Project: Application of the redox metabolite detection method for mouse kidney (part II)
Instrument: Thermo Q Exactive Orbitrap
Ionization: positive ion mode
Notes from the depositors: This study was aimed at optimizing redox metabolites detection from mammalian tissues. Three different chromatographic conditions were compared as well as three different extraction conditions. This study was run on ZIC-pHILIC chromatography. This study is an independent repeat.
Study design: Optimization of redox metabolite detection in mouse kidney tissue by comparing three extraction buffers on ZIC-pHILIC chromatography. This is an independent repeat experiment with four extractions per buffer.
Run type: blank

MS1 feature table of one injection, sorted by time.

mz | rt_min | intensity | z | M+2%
181.122 | 12.18 | 2.3e4 | - | -
220.182 | 12.18 | 2.3e4 | - | -
185.153 | 12.22 | 2.8e4 | - | -
170.925 | 12.22 | 2.5e4 | - | -
284.149 | 12.22 | 2.4e4 | - | -
168.138 | 12.26 | 2.9e4 | - | -
237.169 | 12.26 | 2.4e4 | - | -
226.159 | 12.29 | 3.2e4 | - | -
234.148 | 12.29 | 3.0e4 | - | -
220.177 | 12.29 | 3.0e4 | - | -
165.091 | 12.29 | 3.0e4 | - | -
117.102 | 12.29 | 2.7e4 | - | -
343.895 | 12.29 | 2.4e4 | - | -
240.918 | 12.29 | 2.3e4 | - | -
314.886 | 12.29 | 2.2e4 | - | -
193.122 | 12.29 | 2.2e4 | - | -
147.080 | 12.33 | 3.4e4 | - | -
464.144 | 12.33 | 3.4e4 | - | -
156.102 | 12.33 | 3.2e4 | - | -
173.136 | 12.33 | 3.2e4 | - | -
187.144 | 12.33 | 3.0e4 | - | -
371.101 | 12.33 | 2.8e4 | - | -
415.211 | 12.33 | 2.8e4 | - | -
342.169 | 12.33 | 2.4e4 | - | -
172.958 | 12.33 | 2.3e4 | - | -
336.105 | 12.33 | 2.2e4 | - | -
405.300 | 12.33 | 2.0e4 | - | -
326.882 | 12.33 | 1.9e4 | - | -
333.334 | 12.36 | 3.4e4 | - | -
378.901 | 12.36 | 3.4e4 | - | -
382.877 | 12.36 | 3.0e4 | - | -
173.165 | 12.36 | 2.7e4 | - | -
130.050 | 12.36 | 2.6e4 | - | -
532.384 | 12.36 | 2.5e4 | - | -
283.165 | 12.36 | 2.3e4 | - | -
144.102 | 12.36 | 2.2e4 | - | -
300.885 | 12.36 | 2.1e4 | - | -
332.999 | 12.40 | 2.8e4 | - | -
115.095 | 12.44 | 2.9e4 | - | -
74.060 | 12.44 | 2.5e4 | - | -
239.127 | 12.47 | 3.1e4 | - | -
758.221 | 12.47 | 3.0e4 | - | -
332.005 | 12.47 | 2.8e4 | - | -
148.025 | 12.51 | 3.2e4 | - | -
118.068 | 12.51 | 3.0e4 | - | -
125.038 | 12.51 | 2.9e4 | - | -
229.235 | 12.51 | 2.8e4 | - | -
200.128 | 12.51 | 2.7e4 | - | -
117.102 | 12.51 | 2.7e4 | - | -
121.966 | 12.51 | 2.6e4 | - | -
121.040 | 12.51 | 2.6e4 | - | -
297.058 | 12.51 | 2.3e4 | - | -
145.122 | 12.51 | 2.2e4 | - | -
206.067 | 12.55 | 3.3e4 | - | -
166.097 | 12.55 | 2.9e4 | - | -
131.162 | 12.55 | 2.8e4 | - | -
183.101 | 12.55 | 2.8e4 | - | -
300.201 | 12.55 | 2.7e4 | - | -
404.859 | 12.55 | 2.4e4 | - | -
256.175 | 12.55 | 2.4e4 | - | -
223.096 | 12.58 | 3.3e4 | - | -
339.131 | 12.58 | 3.3e4 | - | -
268.104 | 12.58 | 2.7e4 | - | -
292.908 | 12.58 | 2.7e4 | - | -
171.959 | 12.58 | 2.4e4 | - | -
157.086 | 12.58 | 2.4e4 | - | -
243.936 | 12.58 | 2.0e4 | - | -
413.266 | 12.58 | 1.8e4 | - | -
174.112 | 12.62 | 3.3e4 | - | -
322.295 | 12.62 | 3.2e4 | - | -
136.105 | 12.62 | 2.9e4 | - | -
173.165 | 12.62 | 2.7e4 | - | -
125.107 | 12.62 | 2.6e4 | - | -
306.300 | 12.62 | 2.5e4 | - | -
532.384 | 12.62 | 2.5e4 | - | -
186.160 | 12.62 | 2.2e4 | - | -
572.488 | 12.66 | 3.1e4 | - | -
109.101 | 12.66 | 3.1e4 | - | -
172.958 | 12.66 | 2.8e4 | - | -
284.149 | 12.66 | 2.5e4 | - | -
220.925 | 12.66 | 1.8e4 | - | -
128.071 | 12.69 | 2.9e4 | - | -
121.065 | 12.69 | 2.9e4 | - | -
148.025 | 12.69 | 1.8e4 | - | -
415.211 | 12.73 | 3.0e4 | - | -
130.086 | 12.73 | 3.0e4 | - | -
262.143 | 12.73 | 3.0e4 | - | -
194.154 | 12.73 | 2.9e4 | - | -
220.177 | 12.73 | 2.7e4 | - | -
167.154 | 12.73 | 2.4e4 | - | -
130.050 | 12.73 | 2.3e4 | - | -
403.305 | 12.73 | 2.2e4 | - | -
156.149 | 12.73 | 2.1e4 | - | -
195.974 | 12.73 | 2.1e4 | - | -
391.960 | 12.76 | 3.3e4 | - | -
165.055 | 12.76 | 3.1e4 | - | -
116.107 | 12.76 | 3.0e4 | - | -
285.200 | 12.76 | 2.9e4 | - | -
465.376 | 12.76 | 2.6e4 | - | -
142.086 | 12.76 | 2.1e4 | - | -
280.104 | 12.80 | 3.3e4 | - | -
101.060 | 12.80 | 3.2e4 | - | -
359.196 | 12.80 | 3.0e4 | - | -
124.040 | 12.80 | 2.9e4 | - | -
382.876 | 12.80 | 2.8e4 | - | -
131.162 | 12.80 | 2.4e4 | - | -
211.200 | 12.84 | 3.2e4 | - | -
199.123 | 12.84 | 3.1e4 | - | -
234.148 | 12.84 | 3.1e4 | - | -
141.139 | 12.84 | 2.9e4 | - | -
239.128 | 12.84 | 2.8e4 | - | -
156.102 | 12.84 | 2.7e4 | - | -
169.086 | 12.84 | 2.6e4 | - | -
137.096 | 12.84 | 2.3e4 | - | -
187.144 | 12.87 | 3.4e4 | - | -
188.129 | 12.87 | 3.4e4 | - | -
252.123 | 12.87 | 3.3e4 | - | -
89.060 | 12.87 | 3.1e4 | - | -
226.159 | 12.87 | 2.8e4 | - | -
303.903 | 12.87 | 2.7e4 | - | -
163.112 | 12.91 | 2.9e4 | - | -
368.425 | 12.91 | 2.8e4 | - | -
159.149 | 12.91 | 2.8e4 | - | -
302.880 | 12.91 | 2.3e4 | - | -
156.149 | 12.91 | 2.2e4 | - | -
189.148 | 12.95 | 2.8e4 | - | -
402.883 | 12.95 | 2.4e4 | - | -
405.300 | 12.95 | 2.4e4 | - | -
221.074 | 12.95 | 2.1e4 | - | -
183.168 | 12.95 | 2.1e4 | - | -
223.096 | 12.98 | 2.8e4 | - | -
323.910 | 12.98 | 2.5e4 | - | -
222.884 | 12.98 | 2.0e4 | - | -
130.050 | 13.02 | 2.9e4 | - | -
342.169 | 13.02 | 2.9e4 | - | -
184.133 | 13.02 | 2.8e4 | - | -
155.982 | 13.02 | 2.7e4 | - | -
758.221 | 13.02 | 2.6e4 | - | -
169.086 | 13.02 | 2.4e4 | - | -
414.849 | 13.06 | 3.1e4 | - | -
185.117 | 13.06 | 3.1e4 | - | -
119.039 | 13.06 | 2.8e4 | - | -
189.123 | 13.06 | 2.7e4 | - | -
175.112 | 13.06 | 2.2e4 | - | -
334.873 | 13.06 | 1.7e4 | - | -
149.060 | 13.09 | 3.3e4 | - | -
130.086 | 13.09 | 3.1e4 | - | -
260.149 | 13.09 | 2.8e4 | - | -
366.874 | 13.09 | 2.7e4 | - | -
89.060 | 13.09 | 2.6e4 | - | -
220.182 | 13.09 | 2.6e4 | - | -
438.379 | 13.09 | 2.4e4 | - | -
204.123 | 13.09 | 2.3e4 | - | -
251.978 | 13.09 | 2.2e4 | - | -
229.216 | 13.13 | 3.1e4 | - | -
229.235 | 13.13 | 2.8e4 | - | -
268.103 | 13.13 | 2.7e4 | - | -
322.295 | 13.13 | 2.6e4 | - | -
333.334 | 13.13 | 2.1e4 | - | -
359.196 | 13.13 | 2.1e4 | - | -
324.859 | 13.16 | 3.4e4 | - | -
183.101 | 13.16 | 3.3e4 | - | -
215.164 | 13.16 | 3.3e4 | - | -
183.138 | 13.16 | 3.0e4 | - | -
274.893 | 13.16 | 3.0e4 | - | -
236.164 | 13.16 | 2.4e4 | - | -
312.167 | 13.16 | 2.2e4 | - | -
234.134 | 13.16 | 2.2e4 | - | -
402.882 | 13.20 | 2.5e4 | - | -
173.128 | 13.20 | 2.3e4 | - | -
168.123 | 13.24 | 2.8e4 | - | -
290.269 | 13.24 | 2.7e4 | - | -
118.068 | 13.24 | 2.4e4 | - | -
182.009 | 13.24 | 2.0e4 | - | -
115.075 | 13.27 | 2.9e4 | - | -
211.200 | 13.27 | 2.6e4 | - | -
133.097 | 13.31 | 3.1e4 | - | -
241.191 | 13.31 | 2.5e4 | - | -
131.162 | 13.31 | 2.3e4 | - | -
137.096 | 13.31 | 2.3e4 | - | -
203.143 | 13.31 | 2.0e4 | - | -
162.076 | 13.31 | 1.9e4 | - | -
493.349 | 13.35 | 3.3e4 | - | -
197.017 | 13.35 | 3.0e4 | - | -
137.060 | 13.35 | 2.6e4 | - | -
203.956 | 13.35 | 2.4e4 | - | -
153.139 | 13.35 | 2.4e4 | - | -
156.149 | 13.35 | 2.3e4 | - | -
224.164 | 13.35 | 1.9e4 | - | -
166.097 | 13.38 | 3.3e4 | - | -
173.136 | 13.38 | 3.2e4 | - | -
189.148 | 13.38 | 2.9e4 | - | -
159.149 | 13.38 | 2.9e4 | - | -
405.300 | 13.38 | 2.9e4 | - | -
382.877 | 13.38 | 2.8e4 | - | -
174.112 | 13.38 | 2.6e4 | - | -
123.080 | 13.38 | 2.6e4 | - | -
101.060 | 13.42 | 2.4e4 | - | -
448.349 | 13.42 | 1.9e4 | - | -
223.096 | 13.45 | 3.2e4 | - | -
